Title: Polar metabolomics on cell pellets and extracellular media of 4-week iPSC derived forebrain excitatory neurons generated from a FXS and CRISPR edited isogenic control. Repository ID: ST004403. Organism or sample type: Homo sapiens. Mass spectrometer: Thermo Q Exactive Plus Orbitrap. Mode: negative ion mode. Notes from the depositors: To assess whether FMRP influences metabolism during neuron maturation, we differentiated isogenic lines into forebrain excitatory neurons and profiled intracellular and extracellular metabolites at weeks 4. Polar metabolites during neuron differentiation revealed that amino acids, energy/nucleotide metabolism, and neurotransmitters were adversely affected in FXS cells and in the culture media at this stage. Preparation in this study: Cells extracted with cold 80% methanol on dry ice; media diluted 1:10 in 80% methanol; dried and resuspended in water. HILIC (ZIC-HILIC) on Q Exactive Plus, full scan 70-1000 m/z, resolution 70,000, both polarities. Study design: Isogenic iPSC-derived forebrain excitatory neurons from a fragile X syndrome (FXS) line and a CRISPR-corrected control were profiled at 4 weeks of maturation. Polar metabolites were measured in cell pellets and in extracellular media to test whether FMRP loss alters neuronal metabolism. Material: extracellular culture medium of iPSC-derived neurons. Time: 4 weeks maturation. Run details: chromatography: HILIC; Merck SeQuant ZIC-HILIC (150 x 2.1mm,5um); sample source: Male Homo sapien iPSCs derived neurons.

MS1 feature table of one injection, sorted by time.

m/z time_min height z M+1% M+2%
94.003 5.06 4.8e5 - - -
159.030 5.06 4.7e5 - - -
166.061 5.06 4.6e5 - - -
200.057 5.06 4.6e5 - - -
191.093 5.06 4.3e5 - - -
151.050 5.06 4.3e5 - - -
135.067 5.06 4.2e5 - - -
243.100 5.06 3.9e5 - - -
140.046 5.06 3.8e5 - - -
230.104 5.06 3.8e5 - - -
160.061 5.06 3.7e5 - - -
237.089 5.06 3.7e5 - - -
188.093 5.06 3.5e5 - - -
239.105 5.06 3.4e5 - - -
251.107 5.06 3.3e5 1 22 -
151.062 5.06 3.2e5 - - -
241.084 5.06 3.1e5 - - -
255.100 5.06 3.0e5 - - -
176.057 5.06 2.9e5 - - -
229.084 5.06 2.9e5 - - -
137.046 5.06 2.8e5 - - -
117.045 5.06 2.8e5 - - -
226.073 5.06 2.7e5 - - -
242.105 5.06 2.7e5 - - -
106.048 5.06 2.6e5 - - -
213.078 5.06 2.6e5 - - -
232.084 5.06 2.5e5 - - -
227.105 5.06 2.5e5 - - -
97.003 5.06 2.4e5 - - -
240.089 5.06 2.4e5 - - -
116.034 5.06 2.3e5 - - -
223.073 5.06 2.2e5 - - -
252.100 5.06 2.1e5 - - -
149.082 5.06 2.1e5 - - -
153.030 5.06 2.0e5 - - -
224.094 5.06 2.0e5 - - -
257.116 5.06 1.9e5 - - -
178.073 5.06 1.9e5 - - -
187.098 5.06 1.8e5 - - -
226.083 5.06 1.8e5 - - -
220.084 5.06 1.8e5 - - -
94.040 5.06 1.8e5 - - -
268.095 5.06 1.7e5 - - -
155.045 5.06 1.6e5 - - -
254.105 5.06 1.6e5 - - -
226.109 5.06 1.5e5 - - -
231.100 5.06 1.5e5 - - -
227.068 5.06 1.5e5 - - -
222.078 5.06 1.4e5 - - -
240.100 5.06 1.4e5 - - -
294.112 5.06 1.4e5 - - -
264.101 5.06 1.4e5 - - -
271.095 5.06 1.3e5 - - -
257.079 5.06 1.3e5 - - -
238.084 5.06 1.3e5 - - -
239.069 5.06 1.3e5 - - -
270.111 5.06 1.3e5 - - -
285.111 5.06 1.2e5 - - -
281.116 5.06 1.2e5 - - -
221.068 5.06 1.2e5 - - -
127.014 5.06 1.2e5 - - -
250.085 5.06 1.2e5 - - -
242.068 5.06 1.1e5 - - -
251.071 5.06 4.6e5 1 10 6
157.012 5.08 5.2e5 - - -
154.946 5.08 3.0e5 - - -
187.041 5.08 2.8e5 - - -
197.005 5.08 1.9e5 - - -
270.976 5.08 1.9e5 - - -
288.986 5.08 1.4e5 - - -
172.957 5.11 8.8e5 - - -
131.090 5.16 5.0e5 - - -
89.013 5.16 2.7e5 - - -
89.020 5.16 2.0e5 - - -
199.062 5.16 1.8e5 - - -
136.051 5.18 9.9e5 - - -
156.056 5.18 2.9e5 - - -
249.049 5.18 1.5e5 - - -
147.030 5.18 1.5e5 - - -
121.059 5.18 1.1e5 - - -
220.008 5.20 1.6e5 - - -
73.028 5.23 6.4e5 - - -
76.003 5.23 4.7e5 - - -
80.964 5.23 4.4e5 - - -
89.013 5.23 2.1e5 - - -
73.016 5.23 1.9e5 - - -
190.050 5.23 1.8e5 - - -
72.008 5.23 1.4e5 - - -
79.029 5.23 1.3e5 - - -
137.103 5.25 3.6e5 - - -
215.064 5.25 1.7e5 - - -
313.931 5.25 1.6e5 - - -
130.091 5.28 1.7e5 - - -
144.044 5.28 1.4e5 - - -
235.953 5.30 2.6e5 - - -
219.077 5.30 1.9e5 - - -
209.949 5.30 1.4e5 - - -
322.069 5.30 6.7e5 1 8 4
299.066 5.30 1.5e5 - - -
136.050 5.32 9.1e5 - - -
90.008 5.32 8.9e5 - - -
119.024 5.32 4.7e5 - - -
155.035 5.32 3.0e5 - - -
120.019 5.32 2.9e5 - - -
228.089 5.32 2.9e5 - - -
117.019 5.32 2.8e5 - - -
159.030 5.32 2.4e5 - - -
158.035 5.32 2.2e5 - - -
158.071 5.32 2.1e5 - - -
115.029 5.32 2.1e5 - - -
211.073 5.32 2.0e5 - - -
177.041 5.32 1.5e5 - - -
147.055 5.32 1.5e5 - - -
411.057 5.35 8.8e5 1 14 11
107.037 5.35 1.6e5 - - -
499.168 5.35 1.6e5 1 35 -
419.043 5.35 1.1e5 - - -
513.147 5.37 1.2e5 1 35 -
79.954 5.39 5.7e5 - - -
237.062 5.40 1.6e5 - - -
172.062 5.42 1.1e6 - - -
121.040 5.42 1.1e6 - - -
198.078 5.42 1.1e6 - - -
86.023 5.42 1.1e6 - - -
144.056 5.42 1.1e6 - - -
111.055 5.42 1.0e6 - - -
189.078 5.42 1.0e6 - - -
125.035 5.42 9.7e5 - - -
177.077 5.42 9.7e5 - - -
146.071 5.42 9.7e5 - - -
149.046 5.42 9.6e5 - - -
137.035 5.42 9.4e5 - - -
173.046 5.42 9.2e5 - - -
146.035 5.42 9.1e5 - - -
187.062 5.42 9.0e5 - - -
173.082 5.42 8.5e5 - - -
114.018 5.42 8.1e5 - - -
160.051 5.42 7.5e5 - - -
116.024 5.42 7.5e5 - - -
190.073 5.42 7.2e5 - - -
158.046 5.42 7.0e5 - - -
161.046 5.42 6.9e5 - - -
134.071 5.42 6.9e5 - - -
213.089 5.42 6.7e5 - - -
184.062 5.42 6.5e5 - - -
97.039 5.42 6.5e5 - - -
94.003 5.42 6.5e5 - - -
119.024 5.42 6.4e5 - - -
96.055 5.42 6.4e5 - - -
210.078 5.42 6.3e5 - - -
152.046 5.42 6.2e5 - - -
76.003 5.42 6.0e5 - - -
164.046 5.42 6.0e5 - - -
216.089 5.42 5.8e5 - - -
138.030 5.42 5.7e5 - - -
183.067 5.42 5.6e5 - - -
135.055 5.42 5.5e5 - - -
117.019 5.42 5.4e5 - - -
200.094 5.42 5.4e5 - - -
214.073 5.42 5.4e5 - - -
196.062 5.42 5.3e5 - - -
123.019 5.42 5.1e5 - - -
161.082 5.42 5.0e5 - - -
166.061 5.42 5.0e5 - - -
76.987 5.42 4.9e5 - - -
113.034 5.42 4.8e5 - - -
174.078 5.42 4.7e5 - - -
185.082 5.42 4.7e5 - - -
174.066 5.42 4.7e5 - - -
165.077 5.42 4.6e5 - - -
96.008 5.42 4.5e5 - - -
119.060 5.42 4.1e5 - - -
139.050 5.42 4.1e5 - - -
135.067 5.42 4.0e5 - - -
110.023 5.42 4.0e5 - - -
151.050 5.42 3.9e5 - - -
164.082 5.42 3.9e5 - - -
156.056 5.42 3.9e5 - - -
115.014 5.42 3.8e5 - - -
127.050 5.42 3.7e5 - - -
200.057 5.42 3.7e5 - - -
140.045 5.42 3.7e5 - - -
191.093 5.42 3.7e5 - - -
94.029 5.42 3.5e5 - - -
104.024 5.42 3.4e5 - - -
160.062 5.42 3.1e5 - - -
154.061 5.42 3.1e5 - - -
79.029 5.42 2.9e5 - - -
143.035 5.42 2.7e5 - - -
176.082 5.42 2.7e5 - - -
117.045 5.42 2.5e5 - - -
188.093 5.42 2.1e5 - - -
84.027 5.42 2.0e5 - - -
137.071 5.42 1.8e5 - - -
100.003 5.42 1.8e5 - - -
94.040 5.42 1.6e5 - - -
218.104 5.42 1.6e5 - - -
152.082 5.42 1.5e5 - - -
226.084 5.42 1.5e5 - - -
119.035 5.42 1.5e5 - - -
